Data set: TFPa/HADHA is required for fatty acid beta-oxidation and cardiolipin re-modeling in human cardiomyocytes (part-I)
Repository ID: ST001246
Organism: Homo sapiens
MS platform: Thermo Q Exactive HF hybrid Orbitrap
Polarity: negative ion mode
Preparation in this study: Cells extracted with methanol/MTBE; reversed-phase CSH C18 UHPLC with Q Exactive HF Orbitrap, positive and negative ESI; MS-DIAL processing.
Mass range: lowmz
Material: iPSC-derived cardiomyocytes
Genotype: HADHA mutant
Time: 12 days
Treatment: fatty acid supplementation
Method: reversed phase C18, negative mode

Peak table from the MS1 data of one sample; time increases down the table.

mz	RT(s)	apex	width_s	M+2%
212.1295	39	7.1e5	2	-
394.2630	39	5.7e5	1	-
344.1352	39	3.4e5	1	-
467.1645	39	2.1e5	1	-
284.9905	39	1.4e5	4	-
171.1381	39	8.2e5	2	-
202.9867	39	8.0e5	2	-
219.1022	39	6.1e5	2	-
835.3890	39	5.9e5	2	-
645.1196	39	4.7e5	2	-
358.1512	39	3.8e5	5	-
117.9274	39	3.7e5	9	-
244.0644	40	1.1e6	3	-
115.0513	40	1.0e6	2	-
485.9796	40	8.2e5	2	-
230.0486	40	7.7e5	2	-
184.0428	40	7.6e5	3	-
456.2032	40	6.9e5	2	-
188.9709	40	6.4e5	3	-
116.5338	40	5.7e5	2	-
118.8058	40	5.7e5	2	-
234.9754	40	4.6e5	11	-
112.7926	40	2.0e5	3	-
331.2672	40	1.1e6	4	-
497.1797	40	1.0e6	2	-
669.4380	40	1.0e6	3	-
232.9752	40	3.5e5	15	-
118.8082	40	2.5e5	3	-
111.0187	40	2.4e5	7	-
158.9380	40	9.5e5	4	-
112.2932	40	8.3e5	3	-
323.1687	40	7.7e5	3	-
173.1034	40	7.1e5	3	-
112.2955	40	3.6e5	3	-
297.1342	40	3.1e5	2	-
181.0085	40	2.6e5	5	-
213.0732	41	6.8e5	2	-
225.1856	41	5.8e5	2	-
394.2630	42	4.2e5	4	-
139.0059	42	2.3e5	6	-
212.1288	43	6.6e5	3	-
472.3279	43	4.4e5	2	-
197.1541	43	3.4e5	1	-
163.1118	43	2.5e5	54	-
116.9332	43	1.5e5	6	-
197.0965	44	9.4e5	2	-
295.2277	44	8.6e5	2	-
507.2729	44	7.6e5	2	-
319.2278	44	6.7e5	2	-
531.2730	44	5.9e5	1	-
410.1617	44	5.5e5	2	-
134.8935	44	5.2e5	7	-
225.1492	44	4.7e5	2	-
229.1807	44	4.4e5	3	-
407.1876	44	4.4e5	2	-
160.8410	44	4.0e5	2	-
185.1540	44	3.8e5	2	-
162.8381	44	3.5e5	3	-
171.1381	44	2.2e5	2	-
136.8905	44	2.1e5	9	-
135.0347	44	1.6e5	90	-
428.8736	44	1.1e6	2	-
430.8706	44	9.1e5	2	-
227.2014	44	8.1e5	2	-
426.8767	44	5.9e5	1	-
313.0785	44	5.2e5	1	-
432.8677	44	4.4e5	2	-
488.8951	44	3.8e5	1	-
318.9045	44	3.8e5	2	-
134.0348	44	2.8e5	15	-
316.9076	44	2.4e5	2	-
249.1856	44	2.3e5	1	-
297.2436	44	2.3e5	2	-
118.0034	44	1.8e5	6	-
486.8982	44	1.6e5	1	-
121.0283	44	1.3e5	14	-
223.1700	44	7.3e5	2	-
141.0000	44	4.5e5	19	-
139.0389	44	3.4e5	3	-
123.0552	44	1.4e5	10	-
118.0398	46	5.1e5	9	-
143.9903	46	2.2e5	26	-
100.9323	46	8.2e5	3	-
143.9145	47	5.5e5	6	-
246.9811	48	2.0e5	29	-
130.0399	48	4.5e5	7	-
140.9999	49	4.4e5	3	-
119.9458	49	4.3e5	29	-
100.9323	50	8.8e5	3	-
273.0922	50	2.4e5	7	-
121.9428	51	1.8e5	24	-
106.0398	51	6.1e5	6	-
212.0557	53	2.1e5	15	-
212.0213	53	3.7e5	9	-
142.0400	53	1.9e5	28	-
127.0004	54	6.5e5	3	-
143.9145	54	5.8e5	18	-
271.2279	54	3.3e5	7	-
212.1279	54	4.6e5	1	-
474.3439	55	2.9e5	5	-
388.1555	55	1.4e5	5	-
199.1698	56	8.7e5	6	-
515.2653	56	3.0e5	5	-
273.0923	56	2.7e5	4	-
122.0347	56	2.6e5	15	-
212.0856	56	8.5e5	83	-
214.0797	58	5.9e5	53	-
212.0148	58	5.5e5	6	-
141.0000	58	4.7e5	14	-
249.1858	58	4.0e5	5	-
100.9323	58	9.9e5	6	-
253.2171	58	5.7e5	5	-
353.2123	58	4.2e5	5	-
456.3344	58	2.7e5	5	-
480.3811	59	2.1e5	5	-
132.0556	60	3.7e5	21	-
483.3555	60	1.9e5	5	-
116.9332	60	1.3e5	6	-
297.2435	60	6.1e5	6	-
509.2887	60	3.2e5	4	-
233.1544	60	2.9e5	4	-
108.0191	60	1.6e5	61	-
106.0398	61	5.5e5	14	-
466.3649	61	1.5e5	5	-
500.3597	62	4.5e5	5	-
100.9323	62	9.5e5	4	-
500.2787	62	4.9e5	4	-
100.9323	63	1.0e6	2	-
212.0158	63	5.9e5	4	-
303.2329	63	4.6e5	5	-
116.0242	63	2.9e5	44	-
506.3489	63	1.9e5	4	-
136.0505	63	1.5e5	54	-
127.0001	64	7.2e5	8	-
279.2328	64	6.0e5	5	-
225.1856	64	4.9e5	5	-
221.1543	64	4.0e5	5	-
178.0613	64	1.9e5	106	-
120.0555	65	4.5e5	30	-
482.3489	65	2.6e5	4	-
141.0000	65	4.5e5	8	-
100.9323	66	9.7e5	5	-
250.1450	66	1.9e5	4	-
131.0352	66	1.5e5	31	-
144.0192	66	1.5e5	33	-
116.9712	67	2.8e5	27	-
212.0197	68	6.5e5	6	-
212.0150	69	4.9e5	4	-
433.3172	70	1.4e5	5	-
143.9145	71	5.0e5	14	-
429.2046	71	5.2e5	4	-
405.1603	71	1.8e5	4	35
604.2405	71	1.5e5	4	-
136.8905	71	1.4e5	8	-
415.1891	72	3.4e5	4	-
116.9273	72	1.0e6	4	-
546.2816	72	7.5e5	4	-
522.2370	72	3.5e5	4	31
628.2852	72	2.9e5	4	-
549.2561	72	2.6e5	4	-
486.2603	72	2.6e5	5	-
532.2662	72	2.3e5	4	-
447.1709	72	2.2e5	4	-
473.2826	72	1.8e5	4	-
116.0694	72	1.4e5	4	-
554.3465	73	7.0e5	4	-
106.0398	73	5.9e5	3	-
540.3310	73	1.7e5	3	-
212.1275	73	4.3e5	2	-
431.3013	73	1.9e5	4	-
305.2486	75	1.8e5	4	-
165.0400	76	1.8e5	5	-
301.1597	76	4.9e5	4	-
458.3489	77	1.1e6	4	5
398.3277	77	2.1e5	4	-
127.0001	77	6.7e5	11	-
212.0900	77	3.6e5	46	-
444.3333	77	2.8e5	4	-
143.9903	77	1.4e5	7	-
540.3520	77	1.4e5	3	-
100.9323	78	1.0e6	3	-
299.2017	78	4.0e5	3	-
133.0396	78	1.5e5	42	-
344.2806	79	3.2e5	4	-
212.1280	80	5.5e5	3	-
556.3252	80	2.1e5	4	-
480.3094	80	1.9e5	4	-
636.3501	80	1.9e5	4	-
612.3054	80	1.4e5	4	-
530.3021	80	4.3e5	4	34
491.2395	80	2.4e5	4	-
524.2994	80	2.4e5	5	-
212.0933	80	2.2e5	23	-
142.0400	80	2.1e5	26	-
622.3345	80	2.1e5	3	-
557.3215	80	2.0e5	4	-
118.0399	81	5.8e5	63	-
140.9999	81	4.8e5	10	-
134.0348	81	3.0e5	54	-
211.2296	81	1.5e5	2	-
